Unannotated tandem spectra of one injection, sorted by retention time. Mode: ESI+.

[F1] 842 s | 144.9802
mz 103.9542; height 1
mz 121.9638; height 100
mz 122.9679; height 3
mz 123.9608; height 4
mz 131.9594; height 25
mz 144.9804; height 47

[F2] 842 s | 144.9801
mz 103.9527; height 1
mz 121.9639; height 100
mz 123.9622; height 3
mz 131.9595; height 21
mz 133.9578; height 2
mz 144.9800; height 43

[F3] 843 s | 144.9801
mz 85.0366; height 2
mz 90.9328; height 1
mz 121.9640; height 100
mz 122.9619; height 1
mz 123.9620; height 6
mz 131.9590; height 28
mz 144.9796; height 36

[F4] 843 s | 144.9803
mz 121.9642; height 100
mz 122.9690; height 3
mz 123.9615; height 5
mz 131.9601; height 18
mz 144.9795; height 43

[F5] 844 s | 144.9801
mz 121.9642; height 100
mz 122.9622; height 2
mz 123.9603; height 8
mz 131.9591; height 20
mz 133.9576; height 1
mz 144.9797; height 35

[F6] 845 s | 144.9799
mz 103.9554; height 2
mz 121.9634; height 100
mz 122.9756; height 1
mz 123.9625; height 13
mz 131.9602; height 18
mz 133.9613; height 3
mz 144.9795; height 38

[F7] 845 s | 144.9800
mz 103.9546; height 2
mz 121.9640; height 100
mz 122.9656; height 1
mz 123.9620; height 7
mz 131.9597; height 30
mz 132.9623; height 1
mz 133.9556; height 3
mz 144.9802; height 57

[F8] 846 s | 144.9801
mz 103.9572; height 2
mz 121.9643; height 100
mz 123.9616; height 5
mz 131.9590; height 21
mz 132.9603; height 2
mz 144.9801; height 23

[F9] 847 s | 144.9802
mz 103.9545; height 2
mz 121.9638; height 100
mz 123.9625; height 8
mz 131.9597; height 21
mz 133.9596; height 1
mz 144.9801; height 33

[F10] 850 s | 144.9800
mz 102.0617; height 1
mz 121.9636; height 100
mz 122.9663; height 2
mz 123.9612; height 11
mz 131.9588; height 20
mz 133.9573; height 3
mz 144.9800; height 22

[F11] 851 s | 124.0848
mz 83.0556; height 1
mz 124.0851; height 100

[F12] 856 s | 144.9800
mz 121.9635; height 100
mz 122.9611; height 2
mz 122.9773; height 1
mz 123.9631; height 8
mz 131.9603; height 20
mz 133.9592; height 2
mz 144.9801; height 40

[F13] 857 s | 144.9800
mz 85.0381; height 1
mz 103.9532; height 2
mz 121.9641; height 100
mz 123.9613; height 10
mz 131.9595; height 25
mz 133.9561; height 2
mz 144.9796; height 35

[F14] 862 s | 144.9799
mz 116.9728; height 1
mz 121.9641; height 100
mz 123.9611; height 6
mz 131.9588; height 21
mz 132.9595; height 1
mz 133.9571; height 2
mz 144.9795; height 33

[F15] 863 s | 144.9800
mz 121.9639; height 100
mz 122.9661; height 1
mz 123.9626; height 6
mz 131.9593; height 19
mz 133.9575; height 2
mz 144.9803; height 35

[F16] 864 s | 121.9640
mz 103.9520; height 4
mz 121.9640; height 100

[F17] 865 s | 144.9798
mz 103.9551; height 2
mz 121.9637; height 100
mz 122.9634; height 2
mz 123.9627; height 7
mz 131.9586; height 24
mz 133.9574; height 2
mz 144.9797; height 39

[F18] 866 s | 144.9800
mz 121.9640; height 100
mz 122.9673; height 2
mz 123.9607; height 7
mz 131.9593; height 21
mz 132.9618; height 1
mz 133.9583; height 2
mz 144.9794; height 33

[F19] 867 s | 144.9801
mz 103.9529; height 1
mz 121.9640; height 100
mz 122.9660; height 2
mz 123.9613; height 8
mz 131.9599; height 17
mz 133.9593; height 1
mz 144.9803; height 40

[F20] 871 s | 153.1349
mz 120.9633; height 5
mz 136.0860; height 5
mz 137.0681; height 5
mz 153.1380; height 100

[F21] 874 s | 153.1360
mz 93.0696; height 8
mz 109.0736; height 6
mz 111.0543; height 9
mz 153.1362; height 100

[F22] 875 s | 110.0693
mz 80.9347; height 9
mz 88.0033; height 6
mz 97.0068; height 24
mz 100.9545; height 4
mz 106.0219; height 5
mz 110.0710; height 100

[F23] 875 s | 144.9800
mz 103.9535; height 1
mz 121.9640; height 100
mz 122.9667; height 1
mz 123.9621; height 6
mz 131.9594; height 22
mz 133.9577; height 1
mz 144.9799; height 45

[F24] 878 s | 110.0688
mz 78.9978; height 7
mz 88.0005; height 13
mz 88.9993; height 9
mz 93.0451; height 7
mz 97.0065; height 23
mz 98.9489; height 14
mz 100.0089; height 8
mz 105.1026; height 8
mz 106.0171; height 10
mz 110.0707; height 100

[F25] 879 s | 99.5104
mz 78.9982; height 19
mz 79.9963; height 15
mz 88.0019; height 42
mz 88.9996; height 6
mz 97.0074; height 100
mz 98.0049; height 49

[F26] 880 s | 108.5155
mz 81.9936; height 7
mz 86.9999; height 13
mz 88.0030; height 46
mz 89.0062; height 14
mz 93.9573; height 10
mz 97.0052; height 25
mz 98.0105; height 100

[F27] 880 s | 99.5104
mz 78.9976; height 21
mz 83.9977; height 4
mz 88.0023; height 55
mz 89.0019; height 17
mz 89.9986; height 3
mz 91.0693; height 2
mz 93.0004; height 3
mz 97.0075; height 100
mz 97.0455; height 5
mz 98.0048; height 43

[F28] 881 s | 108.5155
mz 77.9971; height 16
mz 85.0057; height 8
mz 85.0464; height 9
mz 86.9991; height 15
mz 88.0032; height 36
mz 96.0071; height 27
mz 97.0076; height 32
mz 98.0120; height 100
mz 98.9493; height 11
mz 106.0139; height 23

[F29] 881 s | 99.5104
mz 78.9972; height 18
mz 87.0057; height 4
mz 88.0028; height 49
mz 88.9994; height 11
mz 94.0006; height 3
mz 94.9403; height 3
mz 96.0075; height 3
mz 97.0080; height 100
mz 97.1052; height 3
mz 98.0054; height 24

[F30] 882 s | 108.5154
mz 77.9977; height 36
mz 85.0037; height 7
mz 86.0038; height 6
mz 87.0023; height 100
mz 88.0029; height 7
mz 90.9465; height 9
mz 95.0081; height 7
mz 96.0073; height 58
mz 98.0118; height 42
mz 105.0118; height 14

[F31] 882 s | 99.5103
mz 77.9971; height 5
mz 78.9938; height 6
mz 79.9935; height 5
mz 87.0027; height 25
mz 88.0020; height 71
mz 89.0014; height 39
mz 96.0084; height 28
mz 97.0070; height 100
mz 97.0308; height 12
mz 98.0071; height 41

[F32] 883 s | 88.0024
mz 77.9955; height 88
mz 82.9942; height 35
mz 85.0042; height 50
mz 86.0034; height 47
mz 86.0289; height 47
mz 88.0024; height 100

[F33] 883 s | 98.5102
mz 77.0065; height 4
mz 77.9957; height 7
mz 87.0024; height 100
mz 88.0030; height 23
mz 88.0247; height 3
mz 88.9999; height 6
mz 90.9453; height 8
mz 96.0077; height 48
mz 96.9855; height 5
mz 97.0078; height 54

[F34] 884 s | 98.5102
mz 77.9974; height 9
mz 86.0029; height 7
mz 87.0021; height 100
mz 88.0031; height 19
mz 88.0261; height 5
mz 89.9389; height 3
mz 90.9479; height 4
mz 93.0002; height 3
mz 96.0073; height 91
mz 97.0080; height 27

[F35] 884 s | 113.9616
mz 89.9435; height 2
mz 89.9998; height 1
mz 90.9462; height 48
mz 90.9980; height 7
mz 91.9465; height 2
mz 99.0067; height 2
mz 100.0054; height 4
mz 100.9407; height 13
mz 108.9561; height 6
mz 113.9616; height 100

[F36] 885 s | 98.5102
mz 77.9987; height 4
mz 78.9988; height 2
mz 86.0031; height 6
mz 87.0021; height 100
mz 87.0333; height 2
mz 88.0023; height 14
mz 88.0188; height 4
mz 90.9462; height 3
mz 96.0076; height 53
mz 97.0073; height 21

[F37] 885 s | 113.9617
mz 89.9954; height 1
mz 90.9457; height 50
mz 91.0000; height 6
mz 91.9451; height 3
mz 99.0007; height 4
mz 100.0041; height 3
mz 100.9394; height 16
mz 108.9548; height 11
mz 110.9574; height 2
mz 113.9616; height 100

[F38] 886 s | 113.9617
mz 89.9679; height 2
mz 89.9973; height 4
mz 90.9458; height 59
mz 91.0000; height 5
mz 91.9980; height 5
mz 100.0037; height 5
mz 100.9419; height 12
mz 103.0138; height 2
mz 108.9557; height 14
mz 113.9611; height 100

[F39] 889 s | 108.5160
mz 77.9978; height 12
mz 86.0047; height 14
mz 87.0029; height 100
mz 88.0197; height 10
mz 95.0105; height 5
mz 96.0066; height 70
mz 97.0260; height 17
mz 98.0106; height 11
mz 99.9448; height 8
mz 106.0315; height 11

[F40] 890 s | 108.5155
mz 77.9981; height 8
mz 86.0021; height 16
mz 87.0027; height 100
mz 94.0141; height 8
mz 96.0078; height 34
mz 97.0251; height 17
mz 98.0126; height 23
mz 98.1243; height 10
mz 103.9948; height 7
mz 106.0310; height 7

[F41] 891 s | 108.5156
mz 76.9962; height 4
mz 77.9959; height 12
mz 86.0048; height 7
mz 87.0016; height 100
mz 88.0229; height 5
mz 95.0119; height 4
mz 96.0079; height 44
mz 97.0271; height 20
mz 99.0125; height 7
mz 106.0310; height 14

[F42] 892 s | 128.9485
mz 78.9921; height 10
mz 86.0163; height 9
mz 86.9607; height 8
mz 88.0189; height 10
mz 104.0040; height 15
mz 106.0312; height 36
mz 115.9423; height 9
mz 116.9880; height 14
mz 118.9437; height 18
mz 128.9486; height 100

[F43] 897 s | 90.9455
mz 77.9971; height 13
mz 78.9984; height 25
mz 83.9929; height 18
mz 86.0192; height 11
mz 87.0022; height 100
mz 88.0025; height 67
mz 88.0226; height 12
mz 90.9431; height 8

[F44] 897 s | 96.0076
mz 76.9999; height 4
mz 77.9969; height 21
mz 81.9342; height 2
mz 86.0049; height 12
mz 86.9696; height 4
mz 87.0028; height 100
mz 88.0052; height 3
mz 88.9461; height 2
mz 90.9475; height 12
mz 96.0071; height 23

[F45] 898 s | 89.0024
mz 77.9971; height 11
mz 78.9987; height 5
mz 80.9369; height 4
mz 81.9329; height 3
mz 86.0060; height 9
mz 87.0029; height 100

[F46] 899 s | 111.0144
mz 77.9972; height 12
mz 82.9947; height 9
mz 86.0064; height 9
mz 87.0025; height 100
mz 88.0032; height 10
mz 90.9454; height 15
mz 96.0078; height 36
mz 97.0086; height 12
mz 98.0073; height 8
mz 99.9471; height 31

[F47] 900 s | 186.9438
mz 98.9753; height 32
mz 113.9597; height 25
mz 117.9426; height 25
mz 118.9425; height 100
mz 128.9495; height 45
mz 135.9434; height 27
mz 136.9512; height 24
mz 142.9526; height 26
mz 150.9575; height 38
mz 163.9346; height 35

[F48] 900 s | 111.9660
mz 78.0001; height 10
mz 82.9939; height 7
mz 87.0027; height 100
mz 88.0027; height 11
mz 90.9452; height 14
mz 96.0076; height 46
mz 97.0069; height 14
mz 99.0114; height 8
mz 99.9457; height 18
mz 100.9414; height 11

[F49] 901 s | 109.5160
mz 77.9973; height 12
mz 87.0028; height 100
mz 88.0023; height 7
mz 90.9463; height 6
mz 95.0112; height 6
mz 96.0076; height 23
mz 97.0066; height 16
mz 98.0087; height 8
mz 99.0097; height 6
mz 99.9453; height 19

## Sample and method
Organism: Citrus sinensis
MS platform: maXis 4G
Study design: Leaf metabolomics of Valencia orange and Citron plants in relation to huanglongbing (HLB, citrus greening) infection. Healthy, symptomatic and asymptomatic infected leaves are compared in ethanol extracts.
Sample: strain: Valencia orange; material: leaf; extract: ethanol
Project: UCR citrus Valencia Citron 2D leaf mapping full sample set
